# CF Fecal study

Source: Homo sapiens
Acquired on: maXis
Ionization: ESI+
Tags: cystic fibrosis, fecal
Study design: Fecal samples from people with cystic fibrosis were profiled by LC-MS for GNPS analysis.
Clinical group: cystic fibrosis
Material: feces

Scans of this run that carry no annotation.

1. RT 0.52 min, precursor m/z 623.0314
-----
> 623.0352, int 100
> 203.0912, int 57
> 279.1424, int 55
> 540.0023, int 55
> 477.9853, int 52
> 455.9864, int 49
> 166.0853, int 41
> 185.0778, int 38
> 221.1006, int 37
> 143.0707, int 30
> 155.0760, int 30
> 393.9708, int 28
> 411.9778, int 28
> 222.0986, int 27
> 120.0822, int 27
> 267.9479, int 26
> 413.9752, int 24
> 289.9425, int 23
-----

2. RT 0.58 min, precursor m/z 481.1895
-----
> 481.1897, int 100
> 361.1429, int 10
> 463.1797, int 10
> 195.1142, int 8
> 421.1649, int 8
> 120.0813, int 7
> 166.0835, int 6
> 479.2682, int 6
> 242.1014, int 5
-----

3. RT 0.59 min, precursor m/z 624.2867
-----
> 622.0282, int 100
> 166.0857, int 22
> 120.0798, int 14
> 143.0706, int 12
> 540.0041, int 9
> 279.1436, int 7
> 331.9510, int 7
> 558.0092, int 6
> 415.9698, int 6
> 203.0905, int 5
> 185.0815, int 5
> 393.9755, int 4
> 475.9946, int 4
> 291.9349, int 4
> 351.9572, int 4
> 179.0998, int 3
> 455.9857, int 3
> 413.9773, int 3
-----

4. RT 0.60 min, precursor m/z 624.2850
-----
> 622.0287, int 100
> 166.0867, int 41
> 120.0808, int 16
> 540.0048, int 9
> 155.0690, int 9
> 279.1415, int 8
> 393.9691, int 8
> 143.0707, int 7
> 287.9489, int 7
> 351.9582, int 7
> 558.0215, int 7
> 185.0806, int 7
> 203.0926, int 7
> 477.9839, int 6
> 167.0888, int 5
> 221.1015, int 5
> 541.0009, int 5
> 624.2789, int 5
-----

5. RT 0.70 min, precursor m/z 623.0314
-----
> 623.0345, int 100
> 393.9699, int 59
> 540.0062, int 56
> 477.9888, int 39
> 143.0712, int 34
> 475.9970, int 34
> 413.9778, int 32
> 329.9562, int 29
> 558.0159, int 29
> 185.0813, int 29
> 351.9582, int 28
> 352.9436, int 28
> 331.9543, int 28
> 269.9367, int 25
> 455.9852, int 23
> 311.9448, int 22
> 289.9432, int 21
> 349.9601, int 21
-----

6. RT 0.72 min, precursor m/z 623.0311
-----
> 540.0057, int 100
> 623.0331, int 66
> 477.9878, int 52
> 475.9916, int 46
> 413.9785, int 39
> 393.9702, int 36
> 143.0694, int 32
> 279.1410, int 30
> 558.0134, int 29
> 185.0851, int 21
> 415.9716, int 20
> 203.0897, int 18
> 261.1338, int 18
> 289.9446, int 18
> 351.9606, int 17
> 221.1012, int 16
> 352.9438, int 16
> 161.0778, int 15
-----

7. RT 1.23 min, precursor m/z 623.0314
-----
> 623.0313, int 100
> 540.0062, int 91
> 558.0177, int 43
> 393.9740, int 42
> 475.9927, int 39
> 477.9886, int 32
> 413.9741, int 26
> 203.0918, int 25
> 291.9373, int 23
> 455.9860, int 22
> 415.9744, int 19
> 351.9619, int 18
> 287.9472, int 16
> 373.9695, int 16
> 331.9545, int 15
> 221.1023, int 15
> 289.9429, int 14
> 267.9393, int 13
-----

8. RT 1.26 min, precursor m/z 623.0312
-----
> 540.0037, int 100
> 623.0302, int 89
> 477.9878, int 52
> 475.9944, int 35
> 455.9865, int 33
> 393.9705, int 28
> 413.9790, int 26
> 558.0148, int 23
> 291.9354, int 21
> 331.9511, int 20
> 287.9472, int 18
> 415.9718, int 18
> 351.9612, int 16
> 203.0915, int 16
> 289.9423, int 15
> 541.0081, int 15
> 373.9667, int 13
> 185.9516, int 13
-----

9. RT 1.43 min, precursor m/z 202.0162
-----
> 188.0708, int 100
> 146.0594, int 54
> 118.0659, int 51
> 143.0732, int 20
> 144.0783, int 18
> 157.1337, int 14
> 115.0518, int 13
> 142.0619, int 12
> 170.0607, int 8
> 117.0573, int 7
> 159.0920, int 7
> 184.1370, int 6
> 184.0120, int 6
> 202.0173, int 6
> 160.0783, int 5
-----

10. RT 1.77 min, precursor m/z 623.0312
-----
> 540.0077, int 100
> 623.0321, int 80
> 475.9930, int 55
> 477.9885, int 50
> 331.9544, int 49
> 393.9691, int 48
> 558.0152, int 43
> 455.9857, int 39
> 415.9688, int 39
> 269.9343, int 30
> 373.9604, int 28
> 413.9726, int 27
> 329.9576, int 26
> 309.9533, int 24
> 291.9409, int 21
> 457.9847, int 20
> 478.9905, int 19
> 289.9432, int 19
-----

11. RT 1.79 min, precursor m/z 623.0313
-----
> 540.0049, int 100
> 623.0317, int 93
> 475.9955, int 42
> 393.9691, int 39
> 477.9895, int 37
> 455.9878, int 35
> 558.0114, int 31
> 413.9775, int 27
> 541.0081, int 23
> 415.9686, int 22
> 354.9472, int 18
> 269.9388, int 18
> 331.9505, int 18
> 287.9472, int 17
> 351.9593, int 17
> 411.9833, int 15
> 349.9627, int 15
> 373.9609, int 14
-----

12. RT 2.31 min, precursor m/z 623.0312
-----
> 540.0046, int 100
> 623.0307, int 91
> 475.9917, int 53
> 558.0131, int 51
> 477.9892, int 48
> 125.9924, int 26
> 415.9700, int 25
> 393.9705, int 25
> 349.9608, int 20
> 331.9534, int 19
> 455.9868, int 18
> 333.9465, int 18
> 559.0197, int 17
> 457.9792, int 17
> 373.9655, int 17
> 289.9416, int 15
> 351.9605, int 15
> 334.9599, int 11
-----

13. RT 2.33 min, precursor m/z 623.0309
-----
> 623.0311, int 100
> 540.0048, int 93
> 477.9876, int 48
> 475.9966, int 44
> 455.9923, int 43
> 415.9747, int 32
> 289.9401, int 27
> 393.9682, int 25
> 413.9786, int 22
> 353.9548, int 20
> 541.0102, int 20
> 331.9538, int 19
> 351.9622, int 18
> 558.0140, int 17
> 311.9441, int 15
> 290.9236, int 15
> 291.9368, int 14
> 206.9657, int 14
-----

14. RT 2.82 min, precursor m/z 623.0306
-----
> 540.0042, int 100
> 623.0300, int 87
> 393.9733, int 68
> 475.9926, int 55
> 331.9541, int 50
> 455.9816, int 42
> 413.9785, int 41
> 289.9411, int 40
> 477.9897, int 40
> 311.9459, int 27
> 351.9597, int 24
> 272.9330, int 23
> 415.9736, int 23
> 247.9292, int 23
> 290.9273, int 23
> 206.9747, int 22
> 558.0111, int 18
> 274.9328, int 17
-----

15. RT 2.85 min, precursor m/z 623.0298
-----
> 623.0307, int 100
> 393.9708, int 52
> 413.9747, int 48
> 540.0070, int 45
> 415.9681, int 36
> 558.0122, int 35
> 475.9906, int 32
> 477.9917, int 30
> 289.9424, int 24
> 455.9858, int 23
> 331.9532, int 22
> 274.9308, int 18
> 287.9479, int 17
> 353.9556, int 15
> 311.9454, int 15
> 285.9472, int 13
> 457.9811, int 13
> 394.0294, int 11
-----

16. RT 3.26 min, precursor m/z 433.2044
-----
> 433.2042, int 100
> 229.1167, int 11
> 120.0812, int 10
> 231.1718, int 9
> 187.1023, int 9
> 159.0815, int 7
> 201.0885, int 6
> 215.1367, int 6
> 426.2348, int 6
> 263.1409, int 6
> 141.1080, int 6
> 297.1531, int 5
> 286.1448, int 5
> 228.1282, int 5
> 298.1752, int 5
> 418.2450, int 5
> 198.1301, int 4
> 390.1586, int 4
-----

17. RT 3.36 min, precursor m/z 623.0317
-----
> 623.0317, int 100
> 540.0087, int 81
> 331.9546, int 57
> 477.9893, int 50
> 349.9632, int 48
> 455.9850, int 36
> 558.0132, int 35
> 415.9716, int 32
> 393.9666, int 30
> 475.9918, int 29
> 478.9757, int 28
> 413.9823, int 27
> 105.9832, int 26
> 351.9542, int 24
> 291.9337, int 23
> 267.9422, int 22
> 372.9495, int 22
> 373.9655, int 22
-----

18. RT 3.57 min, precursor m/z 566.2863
-----
> 566.2851, int 100
> 110.0739, int 16
> 120.0802, int 16
> 213.0890, int 16
> 343.1953, int 15
> 186.0874, int 14
> 564.2821, int 12
> 136.0778, int 11
> 232.1181, int 11
> 564.3431, int 10
-----

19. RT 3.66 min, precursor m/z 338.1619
-----
> 338.1626, int 100
> 143.1179, int 34
> 166.0853, int 24
> 230.1124, int 13
> 171.1128, int 12
> 327.1686, int 11
> 336.1582, int 8
> 133.0854, int 6
> 252.1343, int 6
> 335.6555, int 6
> 120.0794, int 6
> 327.6721, int 6
> 303.1442, int 6
> 305.1564, int 6
> 336.1950, int 5
> 217.1063, int 5
> 167.0932, int 5
> 205.0938, int 5
-----

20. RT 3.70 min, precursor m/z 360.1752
-----
> 360.1744, int 100
> 357.6708, int 24
> 227.1763, int 23
> 133.0859, int 22
> 199.1801, int 16
> 358.1742, int 13
> 252.1259, int 13
> 347.1666, int 12
> 217.1085, int 11
> 230.1160, int 9
> 349.1836, int 8
> 227.1393, int 7
> 164.0746, int 7
> 245.1863, int 7
> 166.0894, int 7
> 274.1358, int 7
> 134.0867, int 6
> 186.0896, int 6
-----

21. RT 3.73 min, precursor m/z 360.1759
-----
> 360.1748, int 100
> 227.1747, int 60
> 349.1840, int 34
> 199.1809, int 28
> 230.1117, int 28
> 358.2724, int 27
> 245.1859, int 23
> 349.6858, int 18
> 252.1254, int 15
> 228.1776, int 14
> 358.1646, int 12
> 208.1027, int 12
> 99.0435, int 11
> 274.1396, int 11
> 347.1689, int 11
> 151.0979, int 10
> 296.1553, int 9
> 200.1834, int 9
-----

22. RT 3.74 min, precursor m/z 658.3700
-----
> 658.3694, int 100
> 655.4357, int 5
> 656.3546, int 4
> 136.0752, int 3
> 655.3482, int 3
> 201.1194, int 3
> 159.0980, int 2
> 229.1562, int 2
> 513.2753, int 2
> 242.1458, int 2
-----

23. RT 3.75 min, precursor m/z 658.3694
-----
> 658.3683, int 100
> 655.3455, int 9
> 279.1384, int 7
> 330.1602, int 6
> 231.0974, int 5
> 431.1739, int 5
> 655.4139, int 5
> 229.1526, int 5
> 637.3873, int 4
-----

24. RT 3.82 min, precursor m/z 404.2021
-----
> 404.2010, int 100
> 393.2115, int 22
> 208.1004, int 14
> 230.1113, int 12
> 331.1698, int 12
> 401.6937, int 11
> 393.7141, int 10
> 133.0841, int 10
> 394.2168, int 10
> 274.1314, int 8
> 177.1109, int 7
> 287.1945, int 7
> 391.1941, int 6
> 210.1193, int 6
> 261.1288, int 6
> 323.1960, int 5
> 246.1265, int 5
> 186.0884, int 5
-----

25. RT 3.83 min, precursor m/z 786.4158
-----
> 786.4160, int 100
> 782.4725, int 10
> 784.1811, int 10
> 784.3435, int 6
-----

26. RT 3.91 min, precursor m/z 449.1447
-----
> 287.0538, int 100
> 370.0821, int 17
> 236.0366, int 16
> 369.0988, int 14
> 308.1116, int 13
> 218.1152, int 13
> 145.0467, int 12
> 180.1040, int 11
> 263.1392, int 11
> 288.0558, int 11
> 124.0750, int 10
> 345.1264, int 10
> 166.0854, int 9
> 103.0527, int 9
> 415.2484, int 9
> 173.1264, int 8
> 159.0873, int 8
> 289.0625, int 8
-----

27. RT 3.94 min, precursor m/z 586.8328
-----
> 578.3201, int 100
> 578.8208, int 62
> 133.0857, int 59
> 177.1131, int 53
> 586.8245, int 49
> 576.3459, int 47
> 575.8438, int 41
> 567.3251, int 38
> 261.1317, int 27
> 305.1579, int 25
> 579.3250, int 24
> 243.1209, int 22
> 393.2109, int 21
> 111.0459, int 19
> 287.1499, int 18
> 567.8295, int 18
> 481.2607, int 18
> 239.1479, int 18
-----

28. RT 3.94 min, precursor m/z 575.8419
-----
> 247.1109, int 100
> 187.1442, int 42
> 574.3290, int 39
> 133.0849, int 38
> 567.3261, int 28
> 177.1118, int 15
> 239.1474, int 13
> 393.2115, int 12
> 360.1945, int 12
> 567.8303, int 11
> 215.1375, int 11
> 575.8470, int 11
> 248.1172, int 10
> 199.1801, int 10
> 349.1848, int 9
> 249.1055, int 9
> 155.0676, int 8
> 327.1803, int 8
-----

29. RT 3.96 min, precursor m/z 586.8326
-----
> 578.8192, int 100
> 578.3205, int 87
> 133.0858, int 77
> 586.8239, int 58
> 579.3217, int 54
> 177.1113, int 50
> 567.3248, int 49
> 575.8480, int 48
> 576.3459, int 44
> 437.2353, int 41
> 349.1837, int 38
> 287.1475, int 30
> 393.2053, int 30
> 221.1371, int 27
> 261.1326, int 26
> 229.1535, int 22
> 331.1794, int 22
> 305.1573, int 20
-----

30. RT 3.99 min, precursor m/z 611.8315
-----
> 133.0859, int 100
> 600.3329, int 94
> 611.8369, int 82
> 177.1122, int 72
> 437.2315, int 51
> 600.8349, int 49
> 195.1219, int 48
> 375.2006, int 47
> 419.2291, int 37
> 155.0694, int 37
> 601.3328, int 35
> 608.8417, int 34
> 283.1752, int 32
> 239.1490, int 32
> 481.2509, int 28
> 609.3372, int 28
> 287.1492, int 28
> 175.0953, int 26
-----

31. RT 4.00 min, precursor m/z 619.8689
-----
> 133.0849, int 100
> 611.3558, int 46
> 540.0070, int 39
> 177.1130, int 32
> 305.1575, int 26
> 558.0140, int 25
> 477.9888, int 23
> 611.8635, int 23
> 261.1287, int 21
> 349.1821, int 20
> 283.1748, int 20
> 239.1516, int 20
> 619.8601, int 20
> 195.1212, int 18
> 265.1654, int 16
> 393.2033, int 16
> 287.9480, int 16
> 415.2551, int 16
-----

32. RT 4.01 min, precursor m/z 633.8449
-----
> 633.8426, int 100
> 622.3456, int 68
> 623.3452, int 62
> 133.0857, int 53
> 622.8497, int 50
> 177.1109, int 44
> 630.8598, int 41
> 349.1840, int 34
> 631.3586, int 31
> 283.1747, int 24
> 217.1036, int 23
> 623.8454, int 21
> 261.1302, int 21
> 437.2353, int 20
> 221.1378, int 19
> 199.0937, int 18
> 155.0732, int 18
> 630.3349, int 17
-----

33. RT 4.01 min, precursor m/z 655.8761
-----
> 644.3568, int 100
> 652.8753, int 97
> 644.8638, int 72
> 133.0847, int 54
> 653.3701, int 37
> 652.3381, int 34
> 653.8733, int 31
> 645.3652, int 31
> 437.2383, int 27
> 349.1824, int 25
> 177.1136, int 22
> 305.1552, int 22
> 261.1326, int 16
> 645.8629, int 16
> 393.2106, int 16
> 283.1766, int 12
> 245.1329, int 12
> 481.2600, int 12
-----

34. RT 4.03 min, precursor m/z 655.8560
-----
> 655.8547, int 100
> 644.3618, int 67
> 652.8682, int 58
> 133.0863, int 54
> 177.1111, int 43
> 653.3677, int 36
> 645.3582, int 31
> 653.8783, int 22
> 644.8611, int 22
> 393.2121, int 19
> 437.2332, int 19
> 221.1400, int 17
> 525.2848, int 16
> 305.1535, int 14
> 261.1292, int 13
> 349.1824, int 12
> 350.1858, int 12
> 331.1729, int 12
-----

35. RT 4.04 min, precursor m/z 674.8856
-----
> 674.8801, int 100
> 133.0856, int 88
> 666.8757, int 63
> 666.3719, int 61
> 177.1120, int 39
> 664.3983, int 39
> 663.8953, int 35
> 667.3737, int 25
> 672.9095, int 18
> 655.3799, int 18
> 481.2585, int 15
> 155.0683, int 15
> 131.0702, int 15
> 157.0898, int 14
> 349.1821, int 13
> 327.2045, int 13
> 437.2353, int 13
> 393.2099, int 13
-----

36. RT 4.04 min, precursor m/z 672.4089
-----
> 666.3728, int 100
> 133.0870, int 90
> 663.8966, int 71
> 664.3950, int 70
> 666.8738, int 56
> 481.2624, int 38
> 437.2361, int 37
> 229.1531, int 36
> 177.1115, int 35
> 217.1025, int 33
> 672.4061, int 32
> 655.3791, int 29
> 243.1214, int 27
> 664.8967, int 25
> 95.0479, int 24
> 349.1903, int 21
> 305.1548, int 19
> 261.1311, int 18
-----

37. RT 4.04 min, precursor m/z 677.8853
-----
> 674.8840, int 100
> 666.3727, int 70
> 675.3863, int 66
> 666.8749, int 61
> 133.0857, int 55
> 675.8859, int 45
> 305.1544, int 34
> 393.2134, int 29
> 177.1122, int 27
> 676.3824, int 25
> 674.3567, int 23
> 667.3781, int 21
> 261.1270, int 20
> 283.1722, int 20
> 437.2356, int 18
> 481.2623, int 16
> 221.1410, int 14
> 667.8732, int 14
-----

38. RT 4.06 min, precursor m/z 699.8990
-----
> 696.8948, int 100
> 697.3990, int 66
> 133.0867, int 50
> 688.3834, int 47
> 689.3904, int 46
> 688.8859, int 43
> 177.1115, int 35
> 697.8970, int 29
> 481.2702, int 23
> 305.1590, int 22
> 393.2134, int 21
> 261.1328, int 17
> 696.3686, int 16
> 349.1853, int 14
> 698.3972, int 13
> 283.1721, int 13
> 525.2866, int 13
> 690.3881, int 13
-----

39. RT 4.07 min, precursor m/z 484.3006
-----
> 484.3003, int 100
> 110.0712, int 19
> 177.1109, int 17
> 195.1245, int 12
> 481.2565, int 11
> 437.2327, int 11
> 132.1023, int 10
> 217.1051, int 10
> 133.0863, int 10
> 305.1549, int 10
> 166.0477, int 9
> 243.1269, int 9
> 277.0952, int 8
> 465.2403, int 8
> 297.2222, int 8
> 466.2851, int 8
> 420.2843, int 7
> 350.1388, int 7
-----

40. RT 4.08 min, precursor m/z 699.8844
-----
> 699.8802, int 100
> 688.8823, int 38
> 697.3976, int 34
> 696.8969, int 33
> 688.3873, int 24
> 133.0861, int 24
> 177.1129, int 19
> 697.9033, int 14
> 437.2412, int 13
> 481.2600, int 12
> 689.3943, int 11
> 349.1808, int 10
> 696.3797, int 9
> 305.1564, int 9
> 393.2051, int 9
> 261.1308, int 9
> 155.0695, int 9
> 602.3361, int 8
-----

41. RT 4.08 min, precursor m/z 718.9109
-----
> 718.9067, int 100
> 133.0861, int 75
> 177.1118, int 69
> 710.3987, int 53
> 707.9180, int 46
> 716.4406, int 42
> 708.4265, int 42
> 710.9003, int 37
> 349.1825, int 37
> 305.1550, int 31
> 283.1740, int 28
> 525.2806, int 24
> 261.1320, int 22
> 716.9304, int 22
> 699.4023, int 21
> 481.2616, int 21
> 327.2024, int 20
> 243.1227, int 19
-----

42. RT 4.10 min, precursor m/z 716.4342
-----
> 133.0859, int 100
> 177.1109, int 60
> 710.3932, int 40
> 716.4343, int 31
> 525.2802, int 26
> 707.9195, int 24
> 199.0965, int 23
> 305.1558, int 20
> 569.3168, int 20
> 481.2603, int 18
> 393.2097, int 18
> 261.1306, int 17
> 195.1227, int 15
> 131.0690, int 15
> 349.1834, int 14
> 175.0947, int 14
> 371.2278, int 13
> 708.4222, int 13
-----

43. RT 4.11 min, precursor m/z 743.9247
-----
> 740.9241, int 100
> 133.0857, int 73
> 741.4274, int 71
> 741.9270, int 56
> 732.9094, int 40
> 732.4091, int 38
> 177.1134, int 30
> 437.2348, int 25
> 569.3203, int 25
> 742.4119, int 23
> 239.1475, int 23
> 570.3320, int 21
> 327.2036, int 21
> 415.2512, int 20
> 283.1740, int 20
> 342.1505, int 20
> 393.2109, int 19
> 305.1540, int 19
-----

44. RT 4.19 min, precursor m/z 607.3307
-----
> 230.1146, int 100
> 359.1572, int 30
> 594.3217, int 20
> 231.1179, int 19
> 337.2248, int 19
> 217.1364, int 17
> 482.2245, int 16
> 360.1678, int 14
> 183.1513, int 13
> 376.2240, int 13
> 155.0809, int 13
> 185.1635, int 12
> 252.1329, int 11
> 365.2243, int 9
> 263.1390, int 9
> 595.3248, int 9
> 338.2259, int 8
> 465.2289, int 8
-----

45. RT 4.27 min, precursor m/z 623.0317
-----
> 373.1752, int 100
> 621.3266, int 58
> 623.0323, int 45
> 589.2970, int 41
> 374.1769, int 32
> 540.0038, int 30
> 590.3101, int 27
> 477.9879, int 27
> 558.0168, int 26
> 475.9884, int 24
> 497.2537, int 24
> 466.2327, int 22
> 496.2484, int 20
> 393.9716, int 17
> 348.2029, int 16
> 465.2272, int 16
> 455.9866, int 15
> 299.1342, int 13
-----

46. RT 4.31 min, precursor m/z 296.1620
-----
> 296.1620, int 100
> 125.0825, int 48
> 285.1587, int 45
> 124.0750, int 45
> 110.0602, int 33
> 126.0891, int 27
> 164.0710, int 24
> 283.1448, int 19
> 211.1246, int 16
> 271.1414, int 16
> 225.1401, int 15
> 287.1565, int 14
> 180.1007, int 12
> 269.1287, int 10
> 212.1272, int 10
> 267.1563, int 9
> 138.0931, int 9
> 286.1599, int 8
-----

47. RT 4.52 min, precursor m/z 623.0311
-----
> 623.0308, int 100
> 540.0065, int 92
> 393.9684, int 67
> 558.0133, int 40
> 475.9943, int 39
> 541.0039, int 37
> 245.9371, int 36
> 455.9894, int 36
> 605.2891, int 32
> 287.9460, int 32
> 413.9775, int 30
> 477.9897, int 29
> 351.9569, int 28
> 329.9575, int 27
> 415.9703, int 27
> 353.9617, int 24
> 299.1366, int 23
> 468.2061, int 21
-----

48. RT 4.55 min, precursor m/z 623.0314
-----
> 540.0033, int 100
> 393.9704, int 87
> 623.0306, int 87
> 477.9881, int 53
> 558.0142, int 41
> 351.9646, int 39
> 475.9953, int 30
> 247.9322, int 29
> 605.2941, int 25
> 329.9529, int 24
> 413.9810, int 24
> 204.9716, int 22
> 274.9380, int 22
> 290.9269, int 22
> 207.9801, int 21
> 291.9379, int 20
> 478.9930, int 20
> 331.9556, int 18
-----

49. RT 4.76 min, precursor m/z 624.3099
-----
> 622.0297, int 100
> 133.0848, int 16
> 177.1124, int 9
> 624.3093, int 8
> 468.2096, int 7
> 540.0035, int 7
> 168.1065, int 6
> 299.1424, int 6
> 102.0678, int 5
> 558.0195, int 5
> 155.0998, int 5
> 146.0957, int 5
> 190.1203, int 5
> 254.1439, int 5
> 477.9878, int 5
> 455.9940, int 4
> 301.1523, int 4
> 393.9692, int 4
-----

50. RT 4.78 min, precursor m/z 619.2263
-----
> 477.9863, int 100
> 393.9754, int 98
> 177.1125, int 92
> 199.1248, int 81
> 540.0062, int 81
> 133.0870, int 80
> 146.0912, int 66
> 619.2277, int 57
> 331.9577, int 49
> 330.0988, int 47
> 155.0981, int 41
> 299.1379, int 41
> 124.0828, int 38
> 413.9770, int 38
> 351.9532, int 38
> 232.1283, int 36
> 168.1093, int 35
> 415.9768, int 35
-----

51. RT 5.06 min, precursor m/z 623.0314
-----
> 623.0286, int 100
> 540.0065, int 82
> 477.9890, int 45
> 393.9684, int 43
> 331.9538, int 33
> 309.9515, int 31
> 351.9624, int 30
> 455.9842, int 30
> 558.0112, int 27
> 415.9701, int 27
> 290.9280, int 25
> 413.9794, int 23
> 414.9608, int 23
> 621.4268, int 21
> 371.9669, int 19
> 391.9810, int 19
> 621.2864, int 19
> 301.1584, int 18
-----

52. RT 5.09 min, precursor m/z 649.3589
-----
> 359.1952, int 100
> 234.1117, int 61
> 235.1137, int 17
> 192.1036, int 14
> 236.1255, int 14
> 291.1681, int 13
> 360.2012, int 12
> 381.1880, int 11
> 159.0933, int 10
> 174.0911, int 10
> 133.0898, int 10
> 647.2494, int 9
> 361.1680, int 8
> 591.3167, int 8
> 238.1071, int 8
> 344.1615, int 6
> 343.1649, int 6
> 524.2748, int 6
-----

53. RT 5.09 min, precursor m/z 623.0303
-----
> 623.0305, int 100
> 540.0048, int 97
> 351.9578, int 34
> 455.9836, int 30
> 393.9737, int 30
> 477.9890, int 29
> 331.9558, int 27
> 333.9475, int 23
> 289.9453, int 21
> 416.9557, int 21
> 245.9372, int 19
> 180.0984, int 18
> 457.9805, int 18
> 167.9975, int 18
> 558.0186, int 18
> 413.9787, int 17
> 475.9905, int 17
> 415.9703, int 16
-----

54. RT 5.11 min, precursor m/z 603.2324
-----
> 329.0898, int 100
> 603.2317, int 97
> 328.0803, int 47
> 299.1385, int 46
> 330.0931, int 22
> 300.1440, int 19
> 301.1513, int 19
> 479.1564, int 17
> 177.0550, int 14
> 331.0926, int 11
> 406.1329, int 10
> 303.1319, int 10
> 304.1134, int 9
> 228.0680, int 8
> 164.0728, int 8
> 317.0818, int 7
> 166.0835, int 6
> 268.0638, int 6
-----

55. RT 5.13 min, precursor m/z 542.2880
-----
> 162.1123, int 100
> 542.2902, int 21
> 163.1143, int 10
> 120.0810, int 7
> 339.1693, int 7
> 483.2135, int 6
> 381.1753, int 5
> 540.3727, int 5
> 135.0836, int 4
> 278.1558, int 4
> 103.0385, int 4
> 211.1332, int 4
-----

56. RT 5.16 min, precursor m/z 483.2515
-----
> 162.1127, int 100
> 483.2519, int 24
> 163.1168, int 13
> 431.3155, int 8
> 424.1803, int 8
> 345.2294, int 6
> 447.2985, int 6
> 201.1660, int 5
> 449.3258, int 5
> 432.3215, int 5
> 467.3391, int 5
> 192.1032, int 4
> 467.2811, int 4
> 444.3239, int 3
-----

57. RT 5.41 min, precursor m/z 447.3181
-----
> 447.3172, int 100
> 413.3040, int 19
> 431.3168, int 13
> 429.2999, int 10
> 153.1003, int 8
> 287.2013, int 8
> 432.3131, int 7
> 445.2908, int 7
> 215.1785, int 6
> 157.1001, int 5
-----

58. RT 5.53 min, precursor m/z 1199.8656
-----
> 415.2816, int 100
> 416.2852, int 30
> 807.5735, int 25
> 808.5759, int 15
> 805.5598, int 9
> 806.5599, int 8
> 809.5767, int 8
> 413.2623, int 4
> 409.2336, int 3
> 414.2650, int 2
> 397.2755, int 2
> 417.2888, int 2
-----

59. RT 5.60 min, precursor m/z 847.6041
-----
> 413.2656, int 100
> 457.3272, int 28
> 845.4738, int 27
> 414.2668, int 23
> 455.2017, int 17
> 392.2845, int 16
> 847.6050, int 14
> 453.2021, int 13
> 473.2075, int 12
> 391.2811, int 12
> 456.2052, int 11
> 458.3289, int 11
> 454.2078, int 8
> 471.1999, int 8
> 413.3173, int 8
> 309.2561, int 8
> 457.4316, int 7
> 391.2036, int 7
-----

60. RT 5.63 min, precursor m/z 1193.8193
-----
> 413.2664, int 100
> 803.5423, int 32
> 414.2698, int 29
> 804.5450, int 27
> 415.2718, int 8
> 805.5448, int 3
> 431.2752, int 2
-----
